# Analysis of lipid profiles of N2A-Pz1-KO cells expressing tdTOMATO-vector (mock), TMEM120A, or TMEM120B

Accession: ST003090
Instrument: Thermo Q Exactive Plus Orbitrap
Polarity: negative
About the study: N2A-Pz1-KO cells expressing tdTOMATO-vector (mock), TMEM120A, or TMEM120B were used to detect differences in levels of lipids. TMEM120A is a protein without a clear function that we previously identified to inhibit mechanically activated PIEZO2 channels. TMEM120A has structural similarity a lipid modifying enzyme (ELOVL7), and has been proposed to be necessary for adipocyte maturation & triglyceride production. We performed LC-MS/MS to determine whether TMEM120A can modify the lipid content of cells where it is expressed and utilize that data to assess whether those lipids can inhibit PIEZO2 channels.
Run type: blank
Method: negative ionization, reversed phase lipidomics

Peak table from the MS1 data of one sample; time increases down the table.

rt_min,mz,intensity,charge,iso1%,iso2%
13.24,463.3770,3.4e4,-,-,-
13.24,239.0957,2.3e4,-,-,-
13.25,892.5330,4.3e4,1,81,-
13.25,700.5018,3.4e4,-,-,-
13.25,633.4867,3.2e4,-,-,-
13.25,507.3667,2.1e4,-,-,-
13.25,443.3915,2.0e4,-,-,-
13.25,242.0824,2.0e4,-,-,-
13.25,407.3144,1.9e4,-,-,-
13.26,383.3531,7.2e4,-,-,-
13.26,839.5677,2.4e4,-,-,-
13.26,279.1637,2.2e4,-,-,-
13.26,563.2581,2.0e4,-,-,-
13.29,545.3847,8.5e4,-,-,-
13.29,326.3146,4.2e4,-,-,-
13.29,426.3671,3.6e4,-,-,-
13.29,890.5881,2.3e4,-,-,-
13.29,532.0481,2.0e4,-,-,-
13.30,257.2399,5.7e4,-,-,-
13.30,515.3894,3.0e4,-,-,-
13.30,394.9760,2.5e4,-,-,-
13.31,429.1542,2.6e4,-,-,-
13.32,889.5848,4.2e4,-,-,-
13.32,222.0103,2.1e4,-,-,-
13.33,838.5651,4.1e4,-,-,-
13.34,429.0538,5.2e4,-,-,-
13.34,450.0453,3.9e4,-,-,-
13.34,237.0410,2.2e4,-,-,-
13.35,235.0226,5.9e4,-,-,-
13.36,546.3880,3.3e4,-,-,-
13.36,659.5023,3.0e4,-,-,-
13.36,446.9821,2.2e4,-,-,-
13.36,247.0975,2.1e4,-,-,-
13.36,375.9851,2.1e4,-,-,-
13.37,234.0262,7.9e4,-,-,-
13.38,477.3586,5.0e4,-,-,-
13.40,814.5627,4.9e4,1,58,-
13.40,676.5024,3.4e4,-,-,-
13.40,289.0336,2.4e4,-,-,-
13.41,790.5628,3.4e4,-,-,-
13.41,229.1446,2.1e4,-,-,-
13.41,1163.2648,2.1e4,1,97,-
13.41,470.2546,2.1e4,-,-,-
13.42,233.0298,4.1e4,-,-,-
13.42,478.3621,2.2e4,-,-,-
13.42,1193.2817,2.0e4,1,67,-
13.43,1165.2632,2.4e4,-,-,-
13.43,243.1602,2.0e4,-,-,-
13.44,471.2624,2.9e4,-,-,-
13.45,1191.2833,3.3e4,-,-,-
13.45,774.5680,2.7e4,-,-,-
13.46,257.2400,5.1e4,-,-,-
13.46,735.5556,3.9e4,-,-,-
13.46,726.5174,2.7e4,-,-,-
13.46,844.6113,2.0e4,-,-,-
13.46,278.0332,2.0e4,-,-,-
13.47,239.1290,4.0e4,-,-,-
13.47,1190.2828,3.4e4,-,-,-
13.47,213.0382,2.1e4,-,-,-
13.47,750.5683,2.0e4,-,-,-
13.48,702.5177,8.4e4,1,29,-
13.48,675.4990,7.0e4,-,-,-
13.48,368.0421,6.2e4,-,-,-
13.48,389.2699,1.9e4,-,-,-
13.49,379.3583,5.1e4,-,-,-
13.49,1192.2818,3.5e4,-,-,-
13.50,725.5140,6.1e4,-,-,-
13.50,759.5022,4.0e4,-,-,-
13.50,323.2204,2.0e4,-,-,-
13.51,475.3441,3.5e4,-,-,-
13.51,299.2592,1.9e4,-,-,-
13.52,430.3407,6.6e4,-,-,-
13.52,439.3795,6.6e4,1,37,-
13.52,434.3116,5.6e4,-,-,-
13.52,432.3409,5.1e4,-,-,-
13.52,783.5184,4.1e4,1,48,-
13.52,493.3524,3.8e4,-,-,-
13.52,481.4625,2.0e4,-,-,-
13.52,811.6222,1.9e4,-,-,-
13.54,451.2995,4.4e4,-,-,-
13.54,235.0064,2.0e4,-,-,-
13.54,840.5803,2.7e4,-,-,-
13.54,415.3229,2.5e4,-,-,-
13.54,241.0696,2.1e4,-,-,-
13.55,421.3301,6.4e4,1,28,-
13.55,341.1089,1.9e4,-,-,-
13.56,499.4732,3.0e4,-,-,-
13.56,464.0153,2.0e4,-,-,-
13.56,503.3332,1.9e4,-,-,-
13.57,477.3221,8.5e4,-,-,-
13.57,482.3277,5.1e4,1,41,-
13.57,700.4832,2.3e4,-,-,-
13.58,407.2926,4.7e4,-,-,-
13.58,397.3688,2.6e4,-,-,-
13.58,491.8693,2.3e4,-,-,-
13.58,202.9399,2.1e4,-,-,-
13.59,257.2398,4.7e4,-,-,-
13.59,477.3927,3.7e4,-,-,-
13.59,338.9372,2.8e4,-,-,-
13.59,380.2558,2.2e4,-,-,-
13.59,450.3032,2.1e4,-,-,-
13.59,469.4071,2.0e4,-,-,-
13.60,513.4888,7.7e4,1,35,-
13.60,435.3151,2.9e4,-,-,-
13.60,475.3771,2.4e4,-,-,-
13.60,343.1762,2.0e4,-,-,-
13.60,345.9687,1.9e4,-,-,-
13.60,501.4144,2.2e4,-,-,-
13.61,257.2398,5.2e4,-,-,-
13.61,241.1084,2.2e4,-,-,-
13.62,792.5785,6.8e4,1,45,-
13.62,401.3446,2.9e4,-,-,-
13.63,286.0391,7.7e4,-,-,-
13.63,727.5297,7.5e4,-,-,-
13.63,489.3928,6.4e4,1,46,-
13.63,513.4138,3.2e4,-,-,-
13.63,764.5265,3.0e4,1,46,-
13.63,514.4332,2.6e4,-,-,-
13.64,471.4227,4.2e4,-,-,-
13.64,661.5179,4.1e4,-,-,-
13.64,239.0956,2.3e4,-,-,-
13.64,573.4115,2.3e4,-,-,-
13.65,314.0821,5.8e4,1,20,-
13.65,515.4294,4.9e4,-,-,-
13.65,762.4767,2.2e4,-,-,-
13.65,776.5839,2.0e4,-,-,-
13.66,728.5330,3.0e4,-,-,-
13.66,699.4797,4.2e4,-,-,-
13.66,445.3819,1.9e4,-,-,-
13.68,472.4264,2.3e4,-,-,-
13.70,207.9946,2.0e4,-,-,-
13.71,900.5978,3.9e4,1,72,-
13.72,842.5959,5.4e4,1,53,-
13.72,429.0531,4.9e4,-,-,-
13.73,210.9867,1.9e4,-,-,-
13.75,864.5774,1.9e4,-,-,-
13.76,453.3950,7.9e4,1,35,-
13.76,257.2398,6.8e4,-,-,-
13.76,209.0796,2.0e4,-,-,-
13.77,820.6001,3.3e4,-,-,-
13.77,687.5350,3.1e4,-,-,-
13.77,872.6422,2.0e4,-,-,-
13.78,283.0799,2.1e4,-,-,-
13.79,717.5283,2.9e4,-,-,-
13.79,435.3457,2.6e4,-,-,-
13.79,239.0955,2.6e4,-,-,-
13.80,411.3844,4.4e4,-,-,-
13.81,257.2399,5.3e4,-,-,-
13.81,375.9850,2.2e4,-,-,-
13.82,716.5247,6.4e4,-,-,-
13.82,257.1395,2.1e4,-,-,-
13.84,389.2697,2.0e4,-,-,-
13.85,790.5413,3.8e4,-,-,-
13.85,215.1653,2.1e4,-,-,-
13.86,729.5454,3.9e4,-,-,-
13.86,228.1606,2.1e4,-,-,-
13.86,429.0542,5.5e4,-,-,-
13.86,219.0304,3.2e4,-,-,-
13.86,533.4212,2.9e4,-,-,-
13.86,489.1904,2.6e4,-,-,-
13.88,474.4034,5.9e4,-,-,-
13.89,742.5401,6.5e4,1,56,-
13.89,233.0434,2.5e4,-,-,-
13.89,791.5450,2.5e4,-,-,-
13.89,505.4238,2.2e4,-,-,-
13.91,429.0526,5.3e4,-,-,-
13.91,778.5998,4.4e4,1,68,-
13.91,848.5462,2.7e4,-,-,-
13.91,239.0956,2.6e4,-,-,-
13.92,395.1947,2.5e4,-,-,-
13.92,257.2399,6.2e4,-,-,-
13.92,767.5454,5.0e4,1,32,-
13.92,573.4946,3.5e4,1,43,-
13.95,563.2582,2.8e4,-,-,-
13.96,257.2396,5.6e4,-,-,-
13.96,551.3781,4.6e4,-,-,-
13.96,572.5010,4.2e4,-,-,-
13.96,363.2518,1.9e4,-,-,-
13.97,523.3559,3.7e4,-,-,-
13.97,597.5481,2.7e4,-,-,-
13.98,243.1603,2.0e4,-,-,-
13.98,667.5155,3.3e4,1,53,-
13.98,657.5576,2.9e4,-,-,-
13.98,866.5930,2.4e4,-,-,-
13.99,257.2399,5.5e4,-,-,-
13.99,489.3858,4.4e4,-,-,-
13.99,229.1810,2.0e4,-,-,-
13.99,266.9630,2.0e4,-,-,-
14.00,467.4107,5.6e4,-,-,-
14.00,792.5578,3.8e4,1,55,-
14.01,369.3648,3.2e4,-,-,-
14.02,390.0007,7.4e4,-,-,-
14.02,689.5508,3.4e4,1,51,-
14.02,394.1752,2.1e4,-,-,-
14.02,450.3647,2.1e4,-,-,-
14.02,608.4531,2.1e4,-,-,-
14.03,421.4052,4.8e4,-,-,-
14.03,702.5457,4.6e4,-,-,-
14.03,375.9851,2.3e4,-,-,-
14.03,205.0504,2.1e4,-,-,-
